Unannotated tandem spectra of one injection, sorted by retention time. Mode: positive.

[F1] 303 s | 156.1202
56.965|31
72.937|8
73.938|3
74.097|6
74.938|14
77.042|8
81.000|3
87.062|5
92.948|4
93.036|6
97.991|10
105.073|100
113.963|8
114.965|6
115.964|48
116.002|5
121.068|4
128.089|6
130.063|3
132.977|3
133.104|24
133.974|16

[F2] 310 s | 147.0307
51.934|1
55.072|1
64.928|13
64.955|8
78.997|2
83.013|9
88.952|3
92.018|7
97.008|16
102.989|3
105.954|12
122.019|21
123.022|8
123.964|100
124.015|99
128.951|2
142.025|11
145.035|3
147.030|9

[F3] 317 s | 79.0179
52.019|1
53.003|2
56.965|33
60.045|1
61.011|27
62.019|5
62.990|1
63.998|73
67.510|4
76.515|2
79.021|100

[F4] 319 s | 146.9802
64.928|17
64.948|1
64.955|8
78.997|2
83.013|2
88.953|3
92.018|1
97.007|9
104.908|1
105.070|1
105.954|11
119.085|2
120.023|1
122.019|20
122.970|2
123.023|10
123.964|100
124.015|77
128.950|2
133.890|1
142.025|8
146.981|10

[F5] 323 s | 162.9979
80.945|5
82.014|17
84.960|6
100.024|100
105.033|5
107.085|1
116.966|10
117.070|8
118.035|31
121.065|4
121.957|6
122.019|2
122.071|2
123.040|11
123.079|2
135.080|1
138.034|5
139.982|31
140.030|53
140.972|2
141.051|5
145.064|12

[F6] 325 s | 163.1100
80.945|5
82.014|16
100.024|100
105.033|9
116.966|6
117.070|1
118.035|36
121.064|2
121.957|3
122.019|1
122.071|2
123.040|9
123.080|5
135.080|1
135.117|1
139.982|17
140.030|31
140.972|1
141.025|2
141.050|5
145.065|2
163.112|26

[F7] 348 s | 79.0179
52.019|2
53.003|2
56.965|11
61.011|23
62.019|7
62.990|2
63.998|71
67.510|2
79.021|100

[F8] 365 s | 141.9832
56.965|10
60.958|2
61.008|1
70.013|20
79.018|100
88.023|46
97.028|2
102.034|2
113.964|1
118.967|6
120.023|6

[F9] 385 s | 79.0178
52.019|2
53.003|1
56.965|5
61.011|28
62.019|6
62.990|1
63.998|76
79.021|100

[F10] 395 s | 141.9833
56.965|9
59.931|1
60.958|2
61.007|2
70.013|21
79.018|100
88.023|46
97.028|2
102.034|2
118.967|7
120.024|2

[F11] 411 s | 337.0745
80.948|4
84.960|3
195.055|3
214.918|6
232.928|32
250.938|19
337.072|100

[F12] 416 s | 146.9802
64.928|17
64.955|3
83.013|5
92.018|3
97.008|1
102.989|1
105.954|10
121.966|1
122.019|3
123.964|100
124.015|20
124.968|1
142.025|4
146.980|9

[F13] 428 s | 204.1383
72.937|3
90.948|1
95.060|1
112.967|1
113.964|38
121.956|2
122.071|1
131.974|17
139.982|2
146.071|1
154.990|6
162.102|1
163.098|2
164.082|1
187.098|1
189.115|4
204.138|100

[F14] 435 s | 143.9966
60.958|3
62.929|16
72.009|4
79.018|2
80.016|4
80.940|1
81.014|24
84.960|4
85.040|1
88.023|1
89.021|2
90.019|14
97.007|3
103.955|11
120.965|3
121.966|100
122.019|39

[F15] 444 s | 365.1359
119.073|2
130.985|3
145.849|2
188.919|4
206.929|14
224.939|13
300.984|3
303.709|3
323.182|6
365.135|100

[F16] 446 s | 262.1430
77.105|3
90.977|27
198.022|3
262.143|100

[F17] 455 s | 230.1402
148.086|14
189.113|14
230.141|100

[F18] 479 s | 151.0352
70.958|7
71.940|7
71.952|6
78.999|7
79.997|6
88.004|100
89.002|80
90.000|6
97.009|55
98.007|39
100.014|25
101.011|21
111.020|52
111.968|10
112.018|40
112.966|9
115.964|28
117.959|20
133.974|16
135.970|11
138.980|10
140.975|6

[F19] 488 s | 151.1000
69.045|2
69.994|1
78.999|7
83.060|2
87.004|7
88.004|100
97.009|52
106.015|2
109.076|3
110.071|6
111.020|58
111.066|1
113.963|3
115.964|23
116.972|2
120.025|3
124.087|3
128.019|1
133.974|14
134.071|4
138.980|11
151.098|5

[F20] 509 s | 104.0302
58.066|100
59.069|4
60.081|4
60.958|5
62.929|7
81.015|4

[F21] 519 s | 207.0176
84.946|1
84.960|5
115.964|100
116.973|4
133.975|34
138.980|2
142.975|1
143.997|2
156.991|10
165.114|2
165.991|7
184.001|12
207.017|2

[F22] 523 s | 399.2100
57.070|50
74.938|7
85.998|5
115.964|88
117.959|100
133.974|25
135.970|34
184.073|6
199.074|9
258.884|7
334.826|23
335.821|47
386.797|6
399.211|63

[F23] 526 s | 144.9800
62.929|18
85.040|1
103.955|11
120.965|4
121.966|100
122.964|1
122.970|1
144.982|12

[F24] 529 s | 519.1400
73.047|12
75.026|1
91.057|31
114.073|4
128.002|1
149.045|17
167.055|50
168.056|2
186.852|1
221.085|2
223.063|2
225.044|5
239.095|9
281.051|11
283.030|9
299.061|100
300.061|13
344.977|12
345.977|2
359.029|7
415.039|5
495.992|1

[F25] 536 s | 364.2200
57.070|5
80.948|9
133.163|2
184.889|3
251.081|9
252.088|3
253.097|10
265.097|100
266.101|4

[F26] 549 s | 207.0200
74.937|1
84.946|1
115.964|100
116.973|4
133.974|33
138.980|2
142.975|1
156.991|11
165.113|2
165.991|7
184.001|13
207.017|2

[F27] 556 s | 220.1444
72.937|9
90.948|5
96.896|4
113.963|22
131.974|9
136.086|4
137.107|4
137.923|21
138.959|32
155.933|48
155.975|10
156.969|100
173.945|5
176.081|4
177.113|4
178.097|12
178.110|5
178.133|4
178.950|11
179.093|10
179.985|14
220.146|21

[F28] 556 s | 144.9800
62.929|17
103.955|12
120.965|3
121.966|100
122.970|1
144.982|12

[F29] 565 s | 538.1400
58.949|2
73.047|5
91.057|4
149.045|4
167.055|16
223.063|88
224.065|11
225.043|59
226.044|5
227.023|8
281.051|11
281.295|9
282.278|24
283.283|8
297.083|8
299.061|100
299.303|3
300.063|17
445.833|2

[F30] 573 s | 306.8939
74.966|4
90.977|100
107.993|5
167.994|12
285.009|11

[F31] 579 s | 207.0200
74.937|1
115.964|100
116.973|4
133.974|32
138.980|1
142.975|1
148.086|1
156.991|11
165.113|3
165.991|7
166.097|1
184.001|12
207.017|2

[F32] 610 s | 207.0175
84.945|1
115.964|100
116.972|4
124.087|1
133.974|34
138.980|2
142.975|1
148.087|1
156.991|11
165.113|4
165.991|7
166.097|2
184.001|13
207.017|3

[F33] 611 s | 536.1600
73.047|11
91.057|24
114.073|2
149.045|19
167.055|45
168.056|3
190.071|2
221.084|3
223.063|5
225.042|6
239.095|10
281.050|10
282.050|2
283.030|5
299.061|100
300.061|16
344.976|12
345.977|2
359.028|6
360.028|1
415.036|8
416.036|2

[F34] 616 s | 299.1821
53.084|2
90.977|9
111.876|2
162.998|6
197.006|2
249.805|3
253.178|10
255.133|3
299.182|100

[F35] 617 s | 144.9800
62.929|18
103.955|12
120.965|1
121.966|100
122.970|2
144.982|12

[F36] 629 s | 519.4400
53.063|4
57.070|19
64.978|4
84.935|5
107.049|5
111.886|4
134.130|5
149.060|8
177.055|73
233.116|7
258.774|5
314.346|5
315.861|5
519.438|100

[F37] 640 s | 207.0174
58.065|1
74.938|1
83.060|1
84.946|1
102.956|1
115.964|100
116.973|4
124.087|2
133.974|35
138.980|2
142.975|1
148.087|2
156.990|11
165.113|6
165.991|7
166.097|3
184.001|14
190.097|1
207.017|3

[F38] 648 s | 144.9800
62.929|16
103.955|11
120.965|1
121.966|100
122.970|1
144.982|13

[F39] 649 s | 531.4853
55.000|3
90.976|23
158.963|7
225.265|5
288.088|5
515.080|5
531.486|100

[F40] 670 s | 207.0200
74.938|1
84.946|2
115.964|100
116.972|4
133.975|32
138.980|2
142.975|1
148.086|1
156.991|10
165.113|4
165.991|6
166.097|2
184.001|12
207.018|2

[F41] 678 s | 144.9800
62.929|16
103.955|12
121.966|100
122.970|1
144.982|13

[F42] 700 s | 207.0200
84.946|1
115.964|100
116.972|4
124.087|1
133.974|36
138.980|1
142.975|1
148.087|1
156.991|10
165.113|4
165.991|8
166.098|1
184.001|14
207.017|2

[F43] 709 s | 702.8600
90.977|52
158.964|59
226.951|100
227.955|2
294.939|3
362.925|12
430.913|2

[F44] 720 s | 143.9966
56.965|12
60.958|2
61.008|2
62.929|2
70.013|26
79.018|100
80.016|2
81.014|3
84.960|9
88.023|33
91.028|2
97.007|1
102.034|2
102.970|2
103.955|2
120.023|3
121.966|13
122.019|14

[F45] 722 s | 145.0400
60.958|1
62.929|8
72.009|1
78.997|1
81.014|11
84.960|4
90.020|6
97.008|7
103.955|5
104.009|3
120.024|1
121.966|46
122.019|100
123.023|2

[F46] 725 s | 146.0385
55.935|5
64.928|20
64.955|6
70.958|2
83.013|4
88.953|3
88.968|6
92.018|2
97.008|7
102.989|3
104.908|2
105.954|11
120.024|2
122.019|10
122.970|2
123.023|7
123.964|100
124.015|35
128.951|15
130.008|1
142.025|4

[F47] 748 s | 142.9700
56.965|2
60.987|2
70.013|2
72.937|4
78.997|4
79.018|11
84.960|59
88.023|8
90.948|2
97.008|19
102.013|8
102.970|12
113.964|3
118.968|3
120.024|100
120.981|4
131.975|1
142.967|3

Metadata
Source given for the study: food fermentation metagenome
Mass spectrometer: Q Exactive
Study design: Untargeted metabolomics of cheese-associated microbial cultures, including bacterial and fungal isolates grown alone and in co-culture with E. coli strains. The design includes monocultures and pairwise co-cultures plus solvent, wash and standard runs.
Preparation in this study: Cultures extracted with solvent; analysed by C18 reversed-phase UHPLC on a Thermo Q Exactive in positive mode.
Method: C18 RP-UHPLC positive, Q Exactive
Study: cheese cultures - Jan 2018
